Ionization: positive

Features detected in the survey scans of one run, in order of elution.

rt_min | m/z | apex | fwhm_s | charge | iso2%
13.60 | 641.075 | 2.0e1 | 6 | - | -
13.61 | 290.595 | 5.2e1 | 12 | - | -
13.61 | 271.082 | 3.1e1 | 12 | - | -
13.61 | 1023.350 | 2.0e1 | 4 | - | -
13.61 | 512.199 | 1.7e1 | 5 | - | -
13.61 | 141.963 | 2.9e1 | 5 | - | -
13.61 | 241.876 | 1.8e1 | 3 | - | -
13.61 | 538.151 | 1.7e1 | 9 | - | -
13.61 | 512.180 | 1.6e1 | 5 | - | -
13.62 | 448.225 | 5.9e1 | 5 | - | -
13.62 | 640.080 | 1.8e1 | 6 | - | -
13.62 | 539.655 | 1.6e1 | 4 | - | -
13.62 | 582.170 | 1.4e1 | 6 | - | -
13.63 | 304.965 | 3.9e1 | 7 | - | -
13.63 | 113.970 | 1.3e1 | 4 | - | -
13.64 | 536.148 | 2.8e1 | 5 | - | -
13.64 | 989.429 | 7.1e0 | 4 | - | -
13.65 | 100.019 | 1.2e1 | 6 | - | -
13.65 | 125.966 | 9.1e0 | 5 | - | -
13.66 | 141.988 | 2.8e1 | 8 | - | -
13.66 | 117.965 | 1.1e1 | 10 | - | -
13.67 | 271.087 | 3.0e1 | 4 | - | -
13.67 | 101.076 | 1.9e1 | 8 | - | -
13.68 | 642.068 | 1.0e1 | 4 | - | -
13.68 | 114.021 | 7.0e0 | 11 | - | -
13.70 | 165.989 | 1.8e1 | 8 | - | -
13.70 | 241.888 | 1.3e1 | 4 | - | -
13.70 | 300.969 | 9.1e0 | 5 | - | -
13.70 | 183.969 | 7.1e0 | 5 | - | -
13.71 | 154.970 | 1.8e1 | 7 | - | -
13.72 | 158.004 | 1.1e1 | 4 | - | -
13.74 | 241.880 | 1.9e1 | 2 | - | -
13.74 | 270.088 | 1.4e1 | 5 | - | -
13.74 | 101.511 | 1.2e1 | 11 | - | -
13.75 | 140.996 | 4.4e1 | 16 | - | -
13.75 | 186.975 | 3.6e1 | 19 | - | -
13.75 | 142.987 | 1.4e1 | 5 | - | -
13.75 | 113.520 | 7.1e0 | 4 | - | -
13.77 | 101.964 | 8.1e0 | 6 | - | -
13.77 | 293.881 | 6.9e0 | 5 | - | -
13.78 | 141.957 | 2.3e1 | 5 | - | -
13.78 | 158.961 | 1.9e1 | 4 | - | -
13.79 | 576.479 | 7.1e0 | 4 | - | -
13.80 | 112.520 | 3.3e1 | 37 | - | -
13.80 | 102.133 | 8.1e0 | 6 | - | -
13.81 | 141.983 | 4.4e1 | 6 | - | -
13.81 | 101.078 | 1.8e1 | 5 | - | -
13.81 | 263.233 | 7.1e0 | 4 | - | -
13.81 | 524.473 | 6.1e0 | 4 | - | -
13.82 | 715.133 | 7.1e0 | 6 | - | -
13.83 | 115.968 | 2.5e1 | 10 | - | -
13.83 | 101.014 | 1.4e1 | 14 | - | -
13.83 | 473.296 | 9.1e0 | 5 | - | -
13.83 | 604.535 | 8.1e0 | 5 | - | -
13.84 | 223.982 | 2.4e1 | 11 | - | -
13.84 | 258.893 | 8.5e0 | 4 | - | -
13.85 | 100.014 | 2.0e1 | 24 | - | -
13.86 | 101.073 | 1.7e1 | 8 | - | -
13.86 | 417.209 | 1.1e1 | 5 | - | -
13.86 | 312.233 | 7.1e0 | 5 | - | -
13.86 | 102.128 | 7.1e0 | 5 | - | -
13.87 | 165.992 | 1.2e1 | 2 | - | -
13.88 | 113.965 | 2.0e1 | 4 | - | -
13.88 | 568.545 | 6.1e0 | 4 | - | -
13.89 | 114.020 | 8.1e0 | 3 | - | -
13.89 | 505.191 | 7.1e0 | 7 | - | -
13.89 | 137.962 | 8.9e0 | 4 | - | -
13.89 | 100.961 | 6.9e0 | 5 | - | -
13.89 | 117.972 | 6.3e0 | 3 | - | -
13.90 | 103.963 | 6.1e0 | 3 | - | -
13.91 | 337.251 | 1.3e1 | 5 | - | -
13.91 | 817.446 | 1.1e1 | 5 | 1 | -
13.91 | 102.509 | 7.1e0 | 4 | - | -
13.91 | 111.982 | 6.4e0 | 4 | - | -
13.92 | 140.997 | 4.5e1 | 14 | - | -
13.92 | 186.974 | 3.7e1 | 11 | - | -
13.92 | 142.989 | 2.1e1 | 7 | - | -
13.92 | 156.992 | 1.4e1 | 10 | - | -
13.93 | 158.964 | 1.6e1 | 5 | - | -
13.93 | 160.982 | 7.1e0 | 4 | - | -
13.93 | 651.601 | 7.1e0 | 6 | - | -
13.94 | 113.967 | 1.4e1 | 5 | - | -
13.94 | 578.517 | 1.0e1 | 6 | - | -
13.94 | 183.963 | 6.1e0 | 3 | - | -
13.95 | 138.972 | 1.2e1 | 3 | - | -
13.96 | 145.954 | 2.4e1 | 10 | - | -
13.96 | 165.992 | 1.5e1 | 5 | - | -
13.97 | 128.954 | 9.1e0 | 4 | - | -
13.97 | 622.589 | 8.1e0 | 4 | - | -
13.97 | 286.897 | 8.1e0 | 6 | - | -
13.98 | 311.249 | 1.6e1 | 3 | - | -
13.99 | 140.946 | 6.1e0 | 6 | - | -
14.00 | 110.023 | 1.6e1 | 3 | - | -
14.00 | 293.875 | 7.1e0 | 5 | - | -
14.00 | 532.449 | 7.1e0 | 9 | - | -
14.01 | 141.955 | 1.8e1 | 6 | - | -
14.01 | 574.471 | 9.1e0 | 3 | - | -
14.02 | 111.521 | 5.2e1 | 5 | - | -
14.02 | 137.961 | 1.0e1 | 4 | - | -
14.02 | 452.387 | 9.1e0 | 5 | - | -
14.03 | 149.025 | 8.1e0 | 5 | - | -
14.05 | 112.519 | 3.9e1 | 24 | - | -
14.05 | 115.968 | 3.0e1 | 10 | - | -
14.05 | 100.962 | 8.3e0 | 6 | - | -
14.06 | 117.962 | 1.1e1 | 7 | - | -
14.06 | 863.421 | 6.1e0 | 5 | - | -
14.07 | 443.310 | 1.2e1 | 5 | - | -
14.07 | 291.886 | 9.1e0 | 5 | - | -
14.08 | 223.983 | 2.8e1 | 4 | - | -
14.09 | 114.017 | 1.3e1 | 4 | - | -
14.09 | 636.586 | 9.1e0 | 5 | - | -
14.09 | 540.520 | 8.1e0 | 8 | - | -
14.09 | 465.396 | 7.1e0 | 12 | - | -
14.11 | 140.994 | 4.3e1 | 7 | - | -
14.11 | 352.310 | 1.8e1 | 4 | - | -
14.11 | 374.274 | 8.1e0 | 4 | - | -
14.12 | 147.957 | 6.1e0 | 4 | - | -
14.13 | 101.512 | 1.2e1 | 9 | - | -
14.14 | 158.965 | 2.0e1 | 10 | - | -
14.14 | 113.968 | 1.6e1 | 6 | - | -
14.14 | 178.989 | 7.1e0 | 5 | - | -
14.14 | 526.502 | 6.1e0 | 4 | - | -
14.15 | 182.962 | 3.6e1 | 12 | - | -
14.15 | 149.024 | 7.1e0 | 10 | - | -
14.15 | 662.623 | 6.7e0 | 6 | - | -
14.16 | 478.410 | 1.1e1 | 4 | - | -
14.16 | 490.403 | 8.1e0 | 5 | - | -
14.16 | 568.525 | 1.2e1 | 5 | - | -
14.16 | 399.280 | 9.1e0 | 5 | - | -
14.17 | 101.013 | 1.1e1 | 16 | - | -
14.18 | 114.017 | 1.2e1 | 6 | - | -
14.18 | 313.883 | 7.1e0 | 5 | - | -
14.19 | 927.140 | 6.1e0 | 4 | - | -
14.20 | 113.018 | 4.1e1 | 53 | - | -
14.20 | 273.158 | 1.1e1 | 4 | - | -
14.21 | 634.572 | 1.3e1 | 4 | - | -
14.21 | 650.602 | 7.1e0 | 3 | - | -
14.22 | 141.981 | 5.6e1 | 5 | - | -
14.22 | 286.896 | 1.4e1 | 4 | - | -
14.22 | 524.476 | 8.1e0 | 5 | - | -
14.23 | 608.562 | 1.4e1 | 4 | - | -
14.23 | 622.568 | 1.1e1 | 3 | - | -
14.23 | 101.509 | 1.0e1 | 8 | - | -
14.23 | 183.968 | 7.1e0 | 5 | - | -
14.24 | 100.014 | 1.7e1 | 12 | - | -
14.24 | 144.982 | 1.2e1 | 9 | - | -
14.24 | 207.014 | 6.1e0 | 4 | - | -
14.25 | 101.076 | 2.6e1 | 13 | - | -
14.25 | 250.855 | 8.8e0 | 3 | - | -
14.25 | 574.492 | 7.1e0 | 4 | - | -
14.26 | 571.424 | 1.4e1 | 6 | - | -
14.26 | 596.552 | 1.0e1 | 4 | - | -
14.26 | 337.266 | 9.1e0 | 5 | - | -
14.27 | 142.989 | 1.7e1 | 4 | - | -
14.27 | 632.554 | 1.7e1 | 5 | - | -
14.27 | 494.445 | 1.2e1 | 5 | - | -
14.27 | 466.419 | 1.1e1 | 5 | - | -
14.27 | 672.591 | 6.1e0 | 6 | - | -
14.28 | 578.520 | 1.1e1 | 7 | - | -
14.29 | 186.975 | 3.4e1 | 8 | - | -
14.29 | 245.871 | 2.3e1 | 7 | - | -
14.30 | 141.984 | 4.5e1 | 13 | - | -
14.30 | 244.875 | 9.1e0 | 5 | - | -
14.31 | 158.963 | 1.8e1 | 5 | - | -
14.32 | 101.513 | 1.3e1 | 10 | - | -
14.32 | 590.516 | 1.1e1 | 6 | - | -
14.32 | 624.587 | 1.0e1 | 4 | - | -
14.33 | 113.020 | 3.5e1 | 12 | - | -
14.33 | 110.021 | 1.7e1 | 18 | - | -
14.33 | 594.563 | 8.1e0 | 4 | - | -
14.33 | 534.464 | 7.3e0 | 5 | - | -
14.33 | 438.382 | 7.1e0 | 4 | - | -
14.33 | 537.477 | 6.1e0 | 5 | - | -
14.34 | 642.532 | 7.1e0 | 2 | - | -
14.35 | 466.408 | 1.7e1 | 4 | - | -
14.35 | 520.458 | 1.1e1 | 3 | - | -
14.35 | 817.418 | 1.1e1 | 4 | - | -
14.36 | 101.071 | 2.7e1 | 12 | - | -
14.36 | 117.964 | 1.3e1 | 6 | - | -
14.36 | 528.446 | 1.1e1 | 6 | - | -
14.36 | 456.416 | 7.1e0 | 5 | - | -
14.37 | 284.903 | 2.3e1 | 4 | - | -
14.37 | 156.990 | 1.4e1 | 5 | - | -
14.37 | 246.874 | 1.0e1 | 5 | - | -
14.39 | 223.983 | 2.3e1 | 3 | - | -
14.39 | 558.464 | 8.1e0 | 5 | - | -
14.39 | 476.399 | 8.1e0 | 4 | - | -
14.40 | 138.980 | 1.2e1 | 5 | - | -
14.40 | 470.411 | 7.1e0 | 4 | - | -
14.41 | 112.519 | 3.6e1 | 22 | - | -
14.41 | 564.502 | 1.5e1 | 6 | - | -
14.41 | 102.131 | 9.9e0 | 9 | - | -
14.41 | 520.427 | 8.7e0 | 4 | - | -
14.41 | 672.576 | 7.1e0 | 4 | - | -
14.42 | 144.985 | 1.9e1 | 7 | - | -
14.42 | 552.515 | 1.4e1 | 5 | - | -
14.42 | 592.546 | 1.3e1 | 5 | - | -
14.42 | 614.514 | 8.1e0 | 6 | - | -
14.42 | 512.459 | 8.1e0 | 4 | - | -
14.43 | 154.970 | 8.1e0 | 3 | - | -
